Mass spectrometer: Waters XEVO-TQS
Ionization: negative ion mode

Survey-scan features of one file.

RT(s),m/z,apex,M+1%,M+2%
16,200.765,4.5e6,-,-
34,246.091,2.2e7,-,-
34,245.835,2.0e7,-,-
34,245.707,1.8e7,-,-
34,245.643,1.8e7,-,-
34,245.899,1.8e7,-,-
34,245.963,1.8e7,-,-
34,246.027,1.7e7,-,-
34,245.771,1.7e7,-,-
34,245.579,1.5e7,-,-
34,245.515,1.4e7,-,-
34,246.155,1.4e7,-,-
34,245.451,9.9e6,-,-
34,158.768,8.3e6,-,-
34,245.387,6.3e6,-,-
34,159.216,5.4e6,-,-
34,264.145,5.2e6,-,-
37,158.832,9.8e6,-,-
37,158.960,9.8e6,-,-
37,158.511,7.0e6,-,-
37,116.448,6.6e6,-,-
40,61.515,1.4e7,-,-
40,239.113,1.3e7,-,-
40,238.985,1.2e7,-,-
40,239.049,1.0e7,-,-
40,239.241,9.4e6,-,-
40,159.088,8.8e6,-,-
40,159.152,7.6e6,-,-
40,238.857,7.6e6,-,-
40,240.714,4.8e6,-,-
40,263.889,4.6e6,-,-
42,116.704,1.4e7,-,-
42,159.024,9.5e6,-,-
42,158.639,7.7e6,-,-
45,117.025,1.4e7,-,-
45,325.281,1.4e7,-,-
45,158.896,1.3e7,-,-
45,117.153,1.3e7,-,-
45,116.769,1.2e7,-,-
45,171.060,9.6e6,-,-
45,170.996,9.2e6,-,-
45,171.188,8.8e6,-,-
45,339.365,8.6e6,-,-
45,170.932,7.8e6,-,-
45,171.124,6.8e6,-,-
45,170.868,6.6e6,-,-
45,325.537,5.4e6,-,-
45,339.429,5.2e6,-,-
45,338.661,4.6e6,-,-
47,116.833,1.3e7,-,-
47,299.098,4.6e6,-,-
50,282.966,2.9e7,-,-
50,283.030,2.7e7,-,-
50,283.222,2.2e7,-,-
50,283.158,2.2e7,-,-
50,283.094,2.1e7,-,-
50,254.926,2.1e7,-,-
50,283.350,2.0e7,-,-
50,282.838,1.9e7,-,-
50,283.286,1.9e7,-,-
50,254.990,1.8e7,-,-
50,283.478,1.8e7,-,-
50,282.902,1.8e7,-,-
50,282.774,1.7e7,-,-
50,116.961,1.7e7,-,-
50,283.414,1.6e7,-,-
50,116.897,1.5e7,-,-
50,283.542,1.4e7,-,-
50,282.710,1.3e7,-,-
50,254.734,1.0e7,-,-
50,116.576,9.3e6,-,-
50,116.512,9.1e6,-,-
50,159.280,4.4e6,-,-
61,243.851,2.3e7,-,-
61,244.043,2.2e7,-,-
61,243.787,2.1e7,-,-
61,243.659,2.0e7,-,-
61,243.915,2.0e7,-,-
61,243.723,2.0e7,-,-
61,243.979,1.8e7,-,-
61,244.235,1.1e7,-,-
63,243.595,1.8e7,-,-
63,243.467,1.3e7,-,-
63,219.972,7.4e6,-,-
63,220.164,5.7e6,-,-
63,219.779,4.9e6,-,-
66,220.036,5.9e6,-,-
69,234.888,1.6e7,-,-
69,234.824,1.5e7,-,-
69,234.504,8.7e6,-,-
69,255.246,7.3e6,-,-
71,288.279,2.8e7,-,-
71,234.696,1.6e7,-,-
71,116.833,1.5e7,-,-
71,116.897,1.5e7,-,-
71,234.760,1.4e7,-,-
71,235.080,1.4e7,-,-
71,116.769,1.3e7,-,-
71,116.704,1.3e7,-,-
71,235.144,1.3e7,-,-
71,235.208,1.2e7,-,-
71,116.640,1.2e7,-,-
71,288.984,1.1e7,-,-
71,288.920,1.1e7,-,-
71,288.599,9.5e6,-,-
71,288.471,9.4e6,-,-
71,237.129,8.3e6,-,-
71,116.512,7.6e6,-,-
71,283.350,6.7e6,-,-
71,325.153,5.8e6,-,-
71,289.368,4.8e6,-,-
71,231.687,4.8e6,-,-
71,263.697,4.4e6,-,-
71,311.133,4.4e6,-,-
74,288.023,4.9e7,-,-
74,287.703,4.5e7,-,-
74,287.959,4.4e7,-,-
74,287.767,4.3e7,-,-
74,288.087,4.2e7,-,-
74,287.831,4.1e7,-,-
74,287.639,4.1e7,-,-
74,287.895,4.0e7,-,-
74,287.575,3.9e7,-,-
74,288.151,3.5e7,-,-
74,288.215,3.2e7,-,-
74,287.511,3.0e7,-,-
74,287.447,2.7e7,-,-
74,288.343,1.8e7,-,-
74,116.961,1.5e7,-,-
74,116.576,1.4e7,-,-
74,288.407,1.4e7,-,-
74,288.792,1.3e7,-,-
74,288.856,1.3e7,-,-
74,287.383,1.2e7,-,-
74,288.664,1.1e7,-,-
74,158.832,9.7e6,-,-
74,289.048,9.6e6,-,-
74,158.896,9.6e6,-,-
74,159.024,9.5e6,-,-
74,158.703,9.4e6,-,-
74,289.240,9.3e6,-,-
74,289.176,9.0e6,-,-
74,159.152,8.4e6,-,-
74,236.745,7.8e6,-,-
74,158.575,7.5e6,-,-
74,158.960,6.8e6,-,-
74,158.511,6.7e6,-,-
74,338.917,6.1e6,-,-
74,159.216,5.8e6,-,-
74,117.281,5.4e6,-,-
74,311.070,5.2e6,-,-
74,233.096,5.2e6,-,-
74,325.409,5.0e6,-,-
74,179.318,4.9e6,-,-
74,116.384,4.8e6,-,-
74,264.145,4.6e6,-,-
74,263.761,4.6e6,-,-
74,159.280,4.6e6,-,-
76,117.025,1.7e7,-,-
76,117.089,1.4e7,-,-
76,117.153,1.3e7,-,-
76,234.632,1.2e7,-,-
76,234.568,1.0e7,-,-
76,158.768,9.2e6,-,-
76,158.639,8.2e6,-,-
76,233.160,5.8e6,-,-
76,158.447,5.7e6,-,-
76,289.304,4.7e6,-,-
76,263.889,4.6e6,-,-
79,62.027,3.1e7,-,-
79,62.283,1.2e7,-,-
79,255.118,9.9e6,-,-
79,116.448,7.6e6,-,-
79,232.007,6.7e6,-,-
79,236.681,6.2e6,-,-
79,325.217,5.7e6,-,-
79,324.897,5.3e6,-,-
79,231.751,5.0e6,-,-
79,374.829,4.9e6,-,-
79,232.135,4.8e6,-,-
79,218.115,4.6e6,-,-
82,61.963,2.9e7,-,-
82,62.155,2.4e7,-,-
82,234.952,1.5e7,-,-
82,236.937,9.8e6,-,-
82,266.897,7.0e6,-,-
82,325.345,6.2e6,-,-
82,325.281,5.7e6,-,-
82,266.577,4.8e6,-,-
84,61.835,2.7e7,-,-
84,62.091,2.5e7,-,-
84,61.579,2.3e7,-,-
84,61.643,2.2e7,-,-
84,324.833,5.6e6,-,-
84,339.173,5.5e6,-,-
84,324.769,4.6e6,-,-
84,311.262,4.5e6,-,-
87,61.771,2.6e7,-,-
87,237.001,7.8e6,-,-
87,237.065,7.3e6,-,-
87,282.966,6.6e6,-,-
87,244.299,6.0e6,-,-
87,267.089,6.0e6,-,-
87,325.089,5.9e6,-,-
87,325.025,5.8e6,-,-
87,374.701,4.9e6,-,-
87,263.825,4.8e6,-,-
87,220.932,4.6e6,-,-
87,62.347,4.5e6,-,-
90,244.043,2.0e7,-,-
90,235.016,1.8e7,-,-
90,244.107,1.8e7,-,-
90,243.531,1.6e7,-,-
90,243.403,9.0e6,-,-
90,266.769,7.4e6,-,-
90,255.182,6.7e6,-,-
90,267.025,6.6e6,-,-
90,220.100,5.2e6,-,-
90,172.852,5.2e6,-,-
90,240.714,5.1e6,-,-
92,61.899,2.6e7,-,-
92,61.707,2.4e7,-,-
92,62.219,2.0e7,-,-
92,61.451,8.2e6,-,-
92,254.990,6.8e6,-,-
92,282.902,6.2e6,-,-
92,200.829,5.8e6,-,-
92,219.715,5.1e6,-,-
92,174.709,4.5e6,-,-
95,217.219,4.0e7,-,-
95,216.642,3.5e7,-,-
95,243.915,1.7e7,-,-
95,61.515,1.4e7,-,-
95,135.975,7.5e6,-,-
95,283.094,6.6e6,-,-
95,135.847,6.4e6,-,-
95,219.907,5.8e6,-,-
95,119.137,5.4e6,-,-
95,241.098,5.0e6,-,-
95,240.970,5.0e6,-,-
95,374.893,5.0e6,-,-
95,201.150,4.8e6,-,-
95,196.796,4.7e6,-,-
95,219.843,4.7e6,-,-
95,178.806,4.5e6,-,-
95,220.676,4.4e6,-,-
98,244.171,1.4e7,-,-
98,235.272,8.7e6,-,-
98,236.809,8.0e6,-,-
98,136.040,6.8e6,-,-
98,136.168,5.8e6,-,-
98,197.052,4.9e6,-,-
98,197.116,4.9e6,-,-
98,225.029,4.8e6,-,-
98,174.773,4.7e6,-,-
98,197.180,4.7e6,-,-
98,196.924,4.6e6,-,-
98,135.527,4.6e6,-,-
100,217.155,4.1e7,-,-
100,243.339,5.7e6,-,-
100,196.988,4.5e6,-,-
103,216.450,1.3e7,-,-
103,174.965,5.2e6,-,-
103,174.901,5.0e6,-,-
103,175.157,4.8e6,-,-
103,220.228,4.7e6,-,-
105,175.029,4.9e6,-,-
129,134.119,3.6e7,-,-
129,134.055,3.3e7,-,-
129,133.927,3.2e7,-,-
129,134.183,3.2e7,-,-
129,133.991,3.2e7,-,-
129,133.863,2.8e7,-,-
129,133.799,2.7e7,-,-
129,133.735,2.6e7,-,-
129,134.247,2.5e7,-,-
129,134.311,2.3e7,-,-
129,133.671,2.1e7,-,-
129,134.375,1.6e7,-,-
129,133.607,1.5e7,-,-
129,133.543,1.3e7,-,-
132,133.479,5.2e6,-,-
132,134.439,4.9e6,-,-
151,162.737,4.9e6,-,-
159,115.168,4.7e6,-,-
164,123.939,4.6e6,-,-
172,233.031,5.2e6,-,-
172,217.411,5.1e6,-,-
175,217.155,2.3e7,-,-
175,216.642,2.0e7,-,-
175,217.283,1.9e7,-,-
175,217.347,1.2e7,-,-
178,216.771,2.1e7,-,-
178,216.578,1.4e7,-,-
178,216.514,1.2e7,-,-
178,216.450,8.7e6,-,-
178,235.208,6.1e6,-,-
178,232.839,5.5e6,-,-
178,232.775,5.3e6,-,-
178,232.583,5.3e6,-,-
178,232.967,5.1e6,-,-
178,232.711,4.9e6,-,-
178,298.906,4.9e6,-,-
178,233.160,4.6e6,-,-
180,234.888,5.5e6,-,-
180,235.144,4.8e6,-,-
180,235.016,4.7e6,-,-
180,232.903,4.7e6,-,-
180,233.224,4.7e6,-,-
183,141.097,3.8e7,-,-
183,140.841,3.7e7,-,-
183,141.161,3.6e7,-,-
183,141.033,3.6e7,-,-
183,140.905,3.4e7,-,-
183,140.969,3.1e7,-,-
183,141.225,3.0e7,-,-
183,140.777,2.6e7,-,-
183,141.289,2.5e7,-,-
183,140.713,2.3e7,-,-
183,140.649,2.1e7,-,-
183,140.585,1.9e7,-,-
183,140.521,1.6e7,-,-
183,141.353,1.3e7,-,-
183,141.417,8.7e6,-,-
193,164.850,1.4e7,-,-
193,164.978,1.4e7,-,-
193,165.106,1.3e7,-,-
193,164.722,1.3e7,-,-
193,165.042,1.3e7,-,-
193,164.914,1.2e7,-,-
193,164.786,1.1e7,-,-
193,165.234,1.1e7,-,-
193,165.170,1.1e7,-,-
193,165.298,9.6e6,-,-
193,164.658,9.0e6,-,-
193,165.362,7.3e6,-,-
193,164.593,7.3e6,-,-
193,121.058,6.3e6,-,-
193,164.529,6.1e6,-,-
193,121.122,5.2e6,-,-
193,121.186,4.8e6,-,-
193,120.866,4.7e6,-,-
230,97.049,3.0e7,-,-
230,96.985,3.0e7,-,-
230,96.921,2.9e7,-,-
230,96.857,2.6e7,-,-
230,97.177,2.5e7,-,-
230,97.113,2.5e7,-,-
230,96.793,2.5e7,-,-
230,96.665,2.2e7,-,-
230,96.601,2.2e7,-,-
230,96.729,1.7e7,-,-
230,96.537,1.4e7,-,-
230,96.473,1.2e7,-,-
230,174.773,9.4e6,-,-
230,175.221,8.5e6,-,-
230,174.901,8.3e6,-,-
230,174.837,7.7e6,-,-
230,175.157,7.1e6,-,-
230,174.965,6.7e6,-,-
230,175.093,6.4e6,-,-
230,174.645,5.9e6,-,-
230,194.940,5.7e6,-,-
230,195.004,5.6e6,-,-
230,194.876,5.5e6,-,-
230,195.068,5.0e6,-,-
230,194.748,4.4e6,-,-
265,172.660,4.8e6,-,-
267,172.852,5.9e6,-,-
278,172.916,6.6e6,-,-
278,172.980,4.7e6,-,-
280,172.788,5.5e6,-,-
280,172.724,4.9e6,-,-
280,173.108,4.5e6,-,-
344,216.450,1.1e7,-,-
344,175.029,6.5e6,-,-
344,216.386,5.5e6,-,-
344,174.837,5.5e6,-,-
346,217.155,4.3e7,-,-
346,216.963,4.1e7,-,-
346,216.835,4.0e7,-,-
346,216.899,4.0e7,-,-
346,216.707,3.7e7,-,-
346,216.771,3.6e7,-,-
346,216.578,3.0e7,-,-
346,217.347,2.0e7,-,-
346,216.514,2.0e7,-,-
346,217.411,1.0e7,-,-
346,374.637,6.0e6,-,-
346,374.509,5.3e6,-,-
346,375.149,5.3e6,-,-
346,374.893,4.9e6,-,-
346,374.701,4.7e6,-,-
352,217.027,5.1e7,-,-
352,217.091,4.3e7,-,-
352,174.709,6.3e6,-,-
352,217.475,6.1e6,-,-
352,218.051,5.7e6,-,-
352,374.765,4.5e6,-,-
354,217.219,3.7e7,-,-
